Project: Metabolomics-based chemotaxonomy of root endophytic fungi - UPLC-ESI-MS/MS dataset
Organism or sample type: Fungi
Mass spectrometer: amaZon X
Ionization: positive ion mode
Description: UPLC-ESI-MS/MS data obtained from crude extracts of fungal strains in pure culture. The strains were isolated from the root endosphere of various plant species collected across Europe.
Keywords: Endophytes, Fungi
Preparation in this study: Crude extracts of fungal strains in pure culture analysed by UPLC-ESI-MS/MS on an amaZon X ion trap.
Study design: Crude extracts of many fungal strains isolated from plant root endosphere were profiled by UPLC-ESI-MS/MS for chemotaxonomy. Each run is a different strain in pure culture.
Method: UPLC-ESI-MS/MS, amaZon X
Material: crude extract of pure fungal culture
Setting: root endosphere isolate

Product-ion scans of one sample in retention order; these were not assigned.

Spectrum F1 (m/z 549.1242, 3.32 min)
**SMALL (<15%)** 303.936 / 440.019 / 489.057 / 512.946 / 531.923 / 532.987
**MEDIUM (15-50%)** 438.021 / 520.994 / 530.996
**LARGE (>50%)** 439.050

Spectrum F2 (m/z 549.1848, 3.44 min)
**MEDIUM (15-50%)** 471.996 / 491.079 / 515.112 / 519.906 / 532.062 / 540.125
**LARGE (>50%)** 502.045 / 531.024 / 532.969 / 539.329

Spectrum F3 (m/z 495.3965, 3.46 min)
**SMALL (<15%)** 464.004
**MEDIUM (15-50%)** 334.139 / 335.101 / 437.018 / 438.031 / 466.022 / 467.009 / 468.028 / 469.079
**LARGE (>50%)** 436.051

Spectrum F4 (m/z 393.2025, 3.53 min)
**MEDIUM (15-50%)** 149.002 / 269.157 / 361.020 / 366.002
**LARGE (>50%)** 268.148 / 279.050 / 300.082 / 319.961 / 374.863 / 375.151

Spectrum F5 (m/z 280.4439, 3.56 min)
**SMALL (<15%)** 133.094 / 162.052 / 177.091
**MEDIUM (15-50%)** 179.089 / 180.041 / 187.082 / 192.026 / 205.043 / 208.061
**LARGE (>50%)** 161.024

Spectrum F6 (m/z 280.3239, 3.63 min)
**MEDIUM (15-50%)** 159.088 / 177.079 / 202.058 / 248.064 / 262.092
**LARGE (>50%)** 161.037 / 180.046 / 187.051 / 205.108 / 208.083

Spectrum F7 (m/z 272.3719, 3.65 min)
**MEDIUM (15-50%)** 187.145 / 254.083
**LARGE (>50%)** 143.116 / 144.017 / 211.928 / 215.050 / 226.147 / 253.817 / 255.087 / 256.044

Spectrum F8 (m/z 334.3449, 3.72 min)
**MEDIUM (15-50%)** 220.930 / 243.991 / 259.011 / 261.944 / 278.828 / 282.866 / 305.928 / 317.031
**LARGE (>50%)** 272.036 / 302.063

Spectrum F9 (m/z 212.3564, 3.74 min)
**MEDIUM (15-50%)** 127.053 / 129.107 / 151.116 / 174.969 / 192.022 / 193.897 / 194.150 / 195.020
**LARGE (>50%)** 114.084 / 183.011

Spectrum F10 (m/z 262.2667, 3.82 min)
**SMALL (<15%)** 216.978 / 245.104
**MEDIUM (15-50%)** 175.971 / 189.930 / 231.053 / 234.983
**LARGE (>50%)** 157.926 / 203.897 / 217.912 / 233.960

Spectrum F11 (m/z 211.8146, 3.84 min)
**MEDIUM (15-50%)** 114.072 / 161.084 / 175.147 / 191.868 / 193.052 / 194.769
**LARGE (>50%)** 109.114 / 167.053 / 183.116 / 198.053

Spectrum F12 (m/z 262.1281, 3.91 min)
**SMALL (<15%)** 188.004 / 193.914 / 245.167
**MEDIUM (15-50%)** 175.912 / 189.914 / 222.896 / 233.917
**LARGE (>50%)** 157.959 / 203.927 / 217.963

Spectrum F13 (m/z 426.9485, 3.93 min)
**MEDIUM (15-50%)** 351.995 / 364.980 / 403.181 / 403.478 / 403.838 / 409.088 / 410.139
**LARGE (>50%)** 338.139 / 379.889 / 408.065

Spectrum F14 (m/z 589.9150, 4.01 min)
**MEDIUM (15-50%)** 403.983 / 571.929 / 582.385
**LARGE (>50%)** 334.101 / 460.936 / 461.129 / 530.814 / 544.042 / 558.254 / 579.454

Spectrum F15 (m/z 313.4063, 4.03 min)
**MEDIUM (15-50%)** 220.962 / 254.084 / 257.158 / 268.218 / 283.828 / 296.143
**LARGE (>50%)** 183.046 / 227.168 / 251.918 / 294.047

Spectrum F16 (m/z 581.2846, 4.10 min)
**SMALL (<15%)** 486.272 / 487.591 / 500.958 / 523.038 / 541.321 / 562.013 / 564.644 / 565.192
**MEDIUM (15-50%)** 564.253
**LARGE (>50%)** 563.186

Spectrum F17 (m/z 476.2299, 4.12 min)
**SMALL (<15%)** 408.929 / 429.227 / 433.964
**MEDIUM (15-50%)** 429.014 / 430.040 / 440.944 / 457.241 / 458.006 / 460.088
**LARGE (>50%)** 459.261

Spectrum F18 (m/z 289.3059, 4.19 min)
**SMALL (<15%)** 222.996 / 233.041 / 253.032 / 261.994 / 267.018
**MEDIUM (15-50%)** 261.097 / 270.049 / 271.909
**LARGE (>50%)** 177.031 / 271.017

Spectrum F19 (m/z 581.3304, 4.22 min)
**MEDIUM (15-50%)** 520.055 / 522.041 / 536.134 / 544.100 / 551.649 / 555.988 / 564.071 / 565.022
**LARGE (>50%)** 535.023 / 563.062

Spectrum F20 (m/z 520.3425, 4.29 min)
**SMALL (<15%)** 332.928 / 444.392 / 476.129 / 479.060
**MEDIUM (15-50%)** 457.047 / 459.076 / 474.962 / 502.164
**LARGE (>50%)** 503.167 / 504.051

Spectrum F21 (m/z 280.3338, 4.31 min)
**SMALL (<15%)** 160.996 / 202.008 / 220.073 / 230.038
**MEDIUM (15-50%)** 208.032 / 218.991 / 236.182 / 261.116 / 262.115
**LARGE (>50%)** 180.045

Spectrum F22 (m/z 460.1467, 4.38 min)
**SMALL (<15%)** 263.118 / 424.144 / 442.249
**MEDIUM (15-50%)** 290.978 / 291.971 / 414.076 / 417.031 / 444.208
**LARGE (>50%)** 415.155 / 443.164

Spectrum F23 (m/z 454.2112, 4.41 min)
**MEDIUM (15-50%)** 288.961 / 378.865 / 409.004 / 427.108 / 435.250 / 437.110 / 438.010
**LARGE (>50%)** 264.063 / 426.072 / 436.144

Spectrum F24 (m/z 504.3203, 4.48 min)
**SMALL (<15%)** 177.060 / 249.058 / 469.166
**MEDIUM (15-50%)** 205.079 / 460.235 / 488.161
**LARGE (>50%)** 459.243 / 487.201

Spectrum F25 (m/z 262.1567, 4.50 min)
**MEDIUM (15-50%)** 175.946 / 189.903 / 218.878 / 221.855 / 243.003 / 245.183
**LARGE (>50%)** 157.974 / 203.919 / 217.922 / 233.978

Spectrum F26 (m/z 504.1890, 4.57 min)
**SMALL (<15%)** 458.221 / 496.444
**MEDIUM (15-50%)** 274.959 / 371.169 / 375.026 / 460.175 / 485.958 / 488.088
**LARGE (>50%)** 459.221 / 487.160

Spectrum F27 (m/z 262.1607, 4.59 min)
**MEDIUM (15-50%)** 171.985 / 175.950 / 189.906 / 201.087 / 203.066 / 203.894 / 244.979
**LARGE (>50%)** 157.969 / 217.930 / 233.939

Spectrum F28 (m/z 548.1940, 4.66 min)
**SMALL (<15%)** 415.169 / 473.233 / 504.197 / 513.086 / 519.140 / 530.056
**MEDIUM (15-50%)** 205.106 / 532.147
**LARGE (>50%)** 503.197 / 531.189

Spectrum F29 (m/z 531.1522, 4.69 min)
**MEDIUM (15-50%)** 391.135 / 472.233 / 498.282 / 504.189 / 511.948 / 512.892 / 513.128 / 514.081 / 515.094
**LARGE (>50%)** 503.225

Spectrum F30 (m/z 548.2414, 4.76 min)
**MEDIUM (15-50%)** 488.019 / 491.231 / 503.075 / 504.191 / 512.667 / 514.191 / 528.933 / 529.138 / 530.079
**LARGE (>50%)** 531.156

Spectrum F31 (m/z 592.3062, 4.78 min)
**SMALL (<15%)** 177.114 / 205.050 / 248.984 / 265.129 / 549.321 / 557.166 / 576.134
**MEDIUM (15-50%)** 547.209 / 548.199
**LARGE (>50%)** 575.218

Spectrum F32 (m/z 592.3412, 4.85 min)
**MEDIUM (15-50%)** 545.029 / 546.709 / 548.151 / 572.982 / 574.042 / 574.900 / 575.306 / 576.196
**LARGE (>50%)** 547.201 / 575.137

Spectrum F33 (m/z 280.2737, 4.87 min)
**SMALL (<15%)** 120.045 / 177.171 / 252.182
**MEDIUM (15-50%)** 205.077 / 208.072 / 261.047 / 262.051 / 263.016 / 263.240
**LARGE (>50%)** 180.080

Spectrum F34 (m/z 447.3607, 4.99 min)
**SMALL (<15%)** 210.179 / 238.156 / 266.099 / 411.204 / 429.171
**MEDIUM (15-50%)** 209.150 / 265.106
**LARGE (>50%)** 237.151

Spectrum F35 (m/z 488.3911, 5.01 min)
**MEDIUM (15-50%)** 205.051 / 355.152 / 415.104 / 443.236 / 452.211 / 460.224 / 470.161 / 471.200
**LARGE (>50%)** 459.154 / 469.098

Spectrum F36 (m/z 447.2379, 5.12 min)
**SMALL (<15%)** 238.119 / 403.130 / 431.162
**MEDIUM (15-50%)** 265.136 / 411.101 / 428.183 / 429.098 / 430.102
**LARGE (>50%)** 209.158 / 237.094

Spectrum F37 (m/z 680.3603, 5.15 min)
**MEDIUM (15-50%)** 548.253 / 582.689 / 632.753 / 661.288
**LARGE (>50%)** 268.050 / 548.071 / 635.227 / 662.854 / 663.234 / 664.226

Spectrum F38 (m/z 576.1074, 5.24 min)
**MEDIUM (15-50%)** 174.984 / 558.841 / 560.190
**LARGE (>50%)** 205.006 / 503.227 / 519.165 / 531.153 / 547.165 / 557.103 / 558.195

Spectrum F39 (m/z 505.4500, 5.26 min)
**SMALL (<15%)** 418.073
**MEDIUM (15-50%)** 317.949 / 319.921 / 379.020 / 486.042 / 487.133 / 488.025 / 489.226
**LARGE (>50%)** 378.005 / 379.997

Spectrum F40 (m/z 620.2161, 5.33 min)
**MEDIUM (15-50%)** 484.905 / 558.652 / 560.916 / 574.254 / 575.942 / 591.218 / 603.147
**LARGE (>50%)** 547.162 / 601.130 / 602.115

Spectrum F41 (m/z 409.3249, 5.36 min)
**MEDIUM (15-50%)** 267.050 / 283.063 / 337.162 / 351.075 / 357.960 / 390.029 / 393.078 / 399.973 / 407.413
**LARGE (>50%)** 391.174

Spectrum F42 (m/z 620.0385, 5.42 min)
**MEDIUM (15-50%)** 345.152 / 500.182 / 546.149 / 601.282 / 604.403
**LARGE (>50%)** 545.144 / 574.688 / 602.121 / 603.085 / 604.108

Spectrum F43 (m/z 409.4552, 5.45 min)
**MEDIUM (15-50%)** 271.161 / 338.151
**LARGE (>50%)** 189.054 / 242.196 / 309.136 / 361.926 / 390.091 / 391.119 / 392.148 / 393.140

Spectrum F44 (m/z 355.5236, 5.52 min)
**SMALL (<15%)** 225.107 / 269.122 / 283.018 / 308.089 / 320.010 / 336.037 / 339.182
**MEDIUM (15-50%)** 338.070
**LARGE (>50%)** 319.045 / 337.060

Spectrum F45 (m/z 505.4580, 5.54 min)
**SMALL (<15%)** 319.974 / 378.841 / 379.025 / 459.134 / 488.214
**MEDIUM (15-50%)** 317.960 / 380.036 / 460.051 / 487.166
**LARGE (>50%)** 377.993

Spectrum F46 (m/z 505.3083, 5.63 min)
**SMALL (<15%)** 359.964 / 378.954 / 418.057 / 486.145
**MEDIUM (15-50%)** 317.970 / 379.969 / 487.145 / 488.115 / 489.092
**LARGE (>50%)** 377.967

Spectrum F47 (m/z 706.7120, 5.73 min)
**SMALL (<15%)** 380.252 / 398.408 / 445.213 / 681.647 / 688.108
**MEDIUM (15-50%)** 398.311 / 399.376 / 562.357
**LARGE (>50%)** 560.331 / 561.297

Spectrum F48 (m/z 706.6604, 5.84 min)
**MEDIUM (15-50%)** 399.456 / 424.154 / 616.831 / 687.049 / 687.240 / 688.336 / 689.128
**LARGE (>50%)** 398.343 / 560.296 / 561.286

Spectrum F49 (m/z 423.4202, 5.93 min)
**MEDIUM (15-50%)** 205.906 / 298.009 / 311.868 / 334.229 / 335.021 / 378.003 / 400.264 / 401.663 / 406.178
**LARGE (>50%)** 405.164

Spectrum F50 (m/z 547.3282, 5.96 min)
**SMALL (<15%)** 234.948 / 292.977 / 299.966 / 361.979 / 460.076 / 528.116
**MEDIUM (15-50%)** 359.991 / 421.041 / 421.981
**LARGE (>50%)** 420.009

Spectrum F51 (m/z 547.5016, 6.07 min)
**SMALL (<15%)** 232.945 / 292.959 / 362.027 / 460.008 / 529.122
**MEDIUM (15-50%)** 359.975 / 421.014 / 422.014
**LARGE (>50%)** 420.026

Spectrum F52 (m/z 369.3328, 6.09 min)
**SMALL (<15%)** 150.105 / 282.143 / 310.092 / 351.097 / 352.097 / 353.092
**MEDIUM (15-50%)** 121.111 / 164.110 / 342.161
**LARGE (>50%)** 341.170

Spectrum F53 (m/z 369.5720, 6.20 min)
**SMALL (<15%)** 121.065 / 164.097 / 295.109 / 311.154 / 341.117 / 350.036 / 352.174
**MEDIUM (15-50%)** 259.106 / 351.149
**LARGE (>50%)** 353.135

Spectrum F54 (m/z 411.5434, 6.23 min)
**SMALL (<15%)** 150.084 / 242.117 / 351.197 / 377.201 / 392.037
**MEDIUM (15-50%)** 260.102 / 375.101 / 394.147 / 395.131
**LARGE (>50%)** 393.098

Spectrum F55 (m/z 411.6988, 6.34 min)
**MEDIUM (15-50%)** 339.185 / 347.144 / 351.141 / 365.127 / 367.115 / 375.153 / 392.154 / 394.146
**LARGE (>50%)** 393.117 / 395.166

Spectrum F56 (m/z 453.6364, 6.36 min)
**MEDIUM (15-50%)** 286.139 / 357.169 / 377.135 / 426.005 / 434.115 / 436.183 / 437.169
**LARGE (>50%)** 285.111 / 395.077 / 435.176

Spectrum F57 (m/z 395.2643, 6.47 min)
**SMALL (<15%)** 291.145 / 319.154 / 335.220
**MEDIUM (15-50%)** 243.119 / 331.200 / 337.134 / 349.140 / 359.184 / 378.110
**LARGE (>50%)** 377.161

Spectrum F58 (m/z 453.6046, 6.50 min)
**MEDIUM (15-50%)** 295.073 / 353.088 / 377.097 / 395.165 / 417.135 / 434.130 / 436.225 / 437.222
**LARGE (>50%)** 285.127 / 435.163

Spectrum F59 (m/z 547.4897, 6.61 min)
**SMALL (<15%)** 232.927 / 234.918 / 292.967 / 362.010 / 520.005
**MEDIUM (15-50%)** 360.012 / 421.018 / 422.000 / 460.042
**LARGE (>50%)** 420.013

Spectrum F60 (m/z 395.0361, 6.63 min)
**MEDIUM (15-50%)** 293.085 / 335.160 / 349.163 / 359.168 / 367.185 / 376.191 / 393.116
**LARGE (>50%)** 375.165 / 377.147 / 378.123

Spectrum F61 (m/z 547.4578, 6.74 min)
**SMALL (<15%)** 232.967 / 292.956 / 361.990 / 460.032 / 461.999
**MEDIUM (15-50%)** 359.989 / 421.014 / 422.032
**LARGE (>50%)** 420.027

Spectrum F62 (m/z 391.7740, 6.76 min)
**SMALL (<15%)** 151.055 / 237.131 / 345.153 / 349.164 / 373.173 / 375.218 / 378.053
**MEDIUM (15-50%)** 253.020 / 271.995
**LARGE (>50%)** 271.049

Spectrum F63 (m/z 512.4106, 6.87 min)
**SMALL (<15%)** 165.117 / 236.128 / 264.134 / 445.154 / 467.955 / 494.139
**MEDIUM (15-50%)** 444.169
**LARGE (>50%)** 164.097 / 235.099 / 263.096

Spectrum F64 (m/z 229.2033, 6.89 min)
**SMALL (<15%)** 170.110 / 171.161 / 182.120 / 196.137 / 209.078 / 212.101
**MEDIUM (15-50%)** 169.119 / 183.055 / 187.125
**LARGE (>50%)** 211.143

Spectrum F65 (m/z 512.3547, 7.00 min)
**MEDIUM (15-50%)** 164.084 / 235.095 / 466.079 / 495.053
**LARGE (>50%)** 263.050 / 441.175 / 465.139 / 467.105 / 485.108 / 494.113

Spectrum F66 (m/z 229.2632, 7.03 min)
**SMALL (<15%)** 159.031 / 170.112 / 172.992 / 182.061 / 210.095 / 212.103
**MEDIUM (15-50%)** 171.114 / 187.076 / 196.087
**LARGE (>50%)** 211.132

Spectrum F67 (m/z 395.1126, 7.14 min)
**SMALL (<15%)** 334.297 / 359.157
**MEDIUM (15-50%)** 333.197 / 347.170 / 349.173 / 357.196 / 376.143 / 378.169
**LARGE (>50%)** 375.126 / 377.166

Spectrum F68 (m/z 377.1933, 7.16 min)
**SMALL (<15%)** 292.149 / 316.196 / 348.179 / 349.180
**MEDIUM (15-50%)** 251.158 / 317.177 / 358.115 / 360.242
**LARGE (>50%)** 331.195 / 359.133

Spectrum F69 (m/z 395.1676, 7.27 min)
**MEDIUM (15-50%)** 291.148 / 317.178 / 331.227 / 335.185 / 359.145 / 375.173 / 378.149
**LARGE (>50%)** 243.149 / 349.172 / 377.176

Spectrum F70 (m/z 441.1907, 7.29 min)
**SMALL (<15%)** 406.261
**MEDIUM (15-50%)** 267.138 / 285.163 / 383.099 / 387.240 / 405.231 / 421.175 / 422.247 / 424.291
**LARGE (>50%)** 423.223

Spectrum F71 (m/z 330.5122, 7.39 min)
**SMALL (<15%)** 241.229 / 267.291 / 313.227
**MEDIUM (15-50%)** 266.229 / 285.241 / 312.233
**LARGE (>50%)** 284.249

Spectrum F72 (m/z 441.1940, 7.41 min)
**SMALL (<15%)** 267.112 / 383.136 / 403.168
**MEDIUM (15-50%)** 379.225 / 387.265 / 405.256 / 421.276 / 424.123
**LARGE (>50%)** 422.275 / 423.206

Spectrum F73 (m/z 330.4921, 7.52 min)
**SMALL (<15%)** 241.157 / 267.261 / 285.229
**MEDIUM (15-50%)** 266.247 / 312.236 / 313.157
**LARGE (>50%)** 284.267

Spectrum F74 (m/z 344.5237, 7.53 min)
**SMALL (<15%)** 241.204 / 281.295 / 282.266 / 291.185 / 299.238 / 309.256
**MEDIUM (15-50%)** 280.266 / 298.242 / 327.294
**LARGE (>50%)** 326.250

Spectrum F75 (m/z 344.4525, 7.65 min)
**SMALL (<15%)** 241.259 / 280.180
**MEDIUM (15-50%)** 298.283 / 326.249
**LARGE (>50%)** 240.217

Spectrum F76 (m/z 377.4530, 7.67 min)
**SMALL (<15%)** 333.175
**MEDIUM (15-50%)** 225.105 / 291.080 / 317.142 / 331.178 / 335.139 / 341.191 / 349.191 / 360.145
**LARGE (>50%)** 359.172

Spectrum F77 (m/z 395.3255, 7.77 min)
**MEDIUM (15-50%)** 243.173 / 291.178 / 307.187 / 335.184 / 337.121 / 349.188 / 359.125 / 376.152 / 378.198
**LARGE (>50%)** 377.204

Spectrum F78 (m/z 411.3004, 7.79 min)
**SMALL (<15%)** 259.111 / 307.193 / 309.177 / 335.112 / 353.106 / 375.136
**MEDIUM (15-50%)** 351.177 / 365.220 / 394.130
**LARGE (>50%)** 393.161

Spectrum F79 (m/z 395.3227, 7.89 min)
**SMALL (<15%)** 241.120 / 359.129
**MEDIUM (15-50%)** 225.111 / 244.144 / 331.171 / 333.161 / 349.204 / 378.142
**LARGE (>50%)** 243.139 / 377.171

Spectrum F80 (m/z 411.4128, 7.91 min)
**SMALL (<15%)** 227.102 / 259.122 / 284.256 / 376.277 / 392.120
**MEDIUM (15-50%)** 347.177 / 365.174 / 375.133 / 394.177
**LARGE (>50%)** 393.170

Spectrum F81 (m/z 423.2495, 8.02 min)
**MEDIUM (15-50%)** 166.052 / 351.054 / 355.198 / 404.369 / 406.291
**LARGE (>50%)** 295.157 / 369.081 / 403.233 / 404.211 / 405.226

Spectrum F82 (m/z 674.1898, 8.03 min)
**MEDIUM (15-50%)** 243.123 / 331.171 / 359.187 / 395.157 / 414.142 / 638.130 / 654.204 / 657.152
**LARGE (>50%)** 377.173 / 656.189

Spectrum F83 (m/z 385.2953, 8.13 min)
**SMALL (<15%)** 185.169 / 231.137 / 350.227
**MEDIUM (15-50%)** 201.128 / 215.133 / 321.264 / 339.237 / 349.229 / 368.241
**LARGE (>50%)** 367.236

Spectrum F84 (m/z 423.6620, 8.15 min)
**SMALL (<15%)** 382.115 / 387.306
**MEDIUM (15-50%)** 267.139 / 355.177 / 379.194 / 393.153 / 404.217 / 406.206 / 407.196
**LARGE (>50%)** 405.158

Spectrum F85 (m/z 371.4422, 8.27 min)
**SMALL (<15%)** 197.166 / 237.143 / 242.155 / 308.178 / 336.169
**MEDIUM (15-50%)** 307.198 / 354.134
**LARGE (>50%)** 241.141 / 335.155 / 353.135

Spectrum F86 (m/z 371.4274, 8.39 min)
**SMALL (<15%)** 197.100 / 237.190 / 242.131 / 317.163
**MEDIUM (15-50%)** 336.176 / 354.141
**LARGE (>50%)** 241.114 / 307.161 / 335.155 / 353.172

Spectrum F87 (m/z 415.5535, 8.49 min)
**SMALL (<15%)** 120.110 / 127.143 / 133.085 / 277.068 / 279.095 / 373.194 / 398.087
**MEDIUM (15-50%)** 295.070 / 397.118
**LARGE (>50%)** 119.110

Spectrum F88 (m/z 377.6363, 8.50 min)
**SMALL (<15%)** 279.149 / 333.191 / 361.173
**MEDIUM (15-50%)** 317.160 / 319.158 / 332.182 / 341.140 / 360.170
**LARGE (>50%)** 331.196 / 359.151

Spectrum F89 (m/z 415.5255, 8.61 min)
**SMALL (<15%)** 127.025 / 277.057 / 389.101 / 396.181 / 399.196
**MEDIUM (15-50%)** 133.085 / 373.147 / 397.142
**LARGE (>50%)** 119.122 / 295.060

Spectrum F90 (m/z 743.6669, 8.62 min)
**SMALL (<15%)** 220.071 / 355.145 / 396.201 / 494.251 / 512.209 / 676.199
**MEDIUM (15-50%)** 395.233 / 424.166 / 675.198
**LARGE (>50%)** 423.186

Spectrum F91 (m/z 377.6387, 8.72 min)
**SMALL (<15%)** 279.129 / 333.185 / 361.190
**MEDIUM (15-50%)** 317.127 / 319.155 / 332.177 / 341.128 / 360.138
**LARGE (>50%)** 331.190 / 359.148

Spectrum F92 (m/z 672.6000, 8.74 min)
**SMALL (<15%)** 375.105 / 449.221 / 624.196 / 625.185 / 640.193 / 654.253
**MEDIUM (15-50%)** 302.060 / 394.147
**LARGE (>50%)** 393.167

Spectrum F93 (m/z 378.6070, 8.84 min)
**SMALL (<15%)** 287.159 / 305.185 / 319.182 / 331.160 / 343.168 / 362.187
**MEDIUM (15-50%)** 275.135 / 293.129 / 333.215
**LARGE (>50%)** 361.165

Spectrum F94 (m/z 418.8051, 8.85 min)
**SMALL (<15%)** 270.164 / 376.250
**MEDIUM (15-50%)** 197.035 / 211.095 / 267.098 / 373.182 / 375.218
**LARGE (>50%)** 184.069 / 268.117 / 269.113

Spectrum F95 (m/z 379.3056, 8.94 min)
**SMALL (<15%)** 294.107 / 305.187 / 319.215 / 343.167
**MEDIUM (15-50%)** 275.173 / 293.143 / 333.195 / 337.172 / 362.152
**LARGE (>50%)** 361.169

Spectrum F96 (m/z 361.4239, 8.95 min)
**SMALL (<15%)** 201.077 / 239.142 / 305.151 / 315.176 / 319.129 / 344.139
**MEDIUM (15-50%)** 276.139 / 333.186 / 343.160
**LARGE (>50%)** 275.119

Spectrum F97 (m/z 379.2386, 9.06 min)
**SMALL (<15%)** 287.159 / 319.206 / 333.164 / 337.183 / 343.176 / 359.192
**MEDIUM (15-50%)** 275.115 / 293.142 / 362.126
**LARGE (>50%)** 361.175

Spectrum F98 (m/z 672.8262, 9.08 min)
**SMALL (<15%)** 565.188
**MEDIUM (15-50%)** 393.165 / 551.220 / 563.252 / 581.180 / 623.149 / 624.204 / 625.170 / 654.202
**LARGE (>50%)** 580.208

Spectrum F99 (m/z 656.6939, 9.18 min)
**SMALL (<15%)** 313.152 / 332.187 / 333.181 / 361.156 / 639.214
**MEDIUM (15-50%)** 359.166 / 378.140 / 638.177
**LARGE (>50%)** 331.195 / 377.166

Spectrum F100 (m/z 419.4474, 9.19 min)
**SMALL (<15%)** 185.113 / 211.160 / 270.134 / 376.223
**MEDIUM (15-50%)** 197.063 / 267.104 / 375.179
**LARGE (>50%)** 184.056 / 268.123 / 269.137
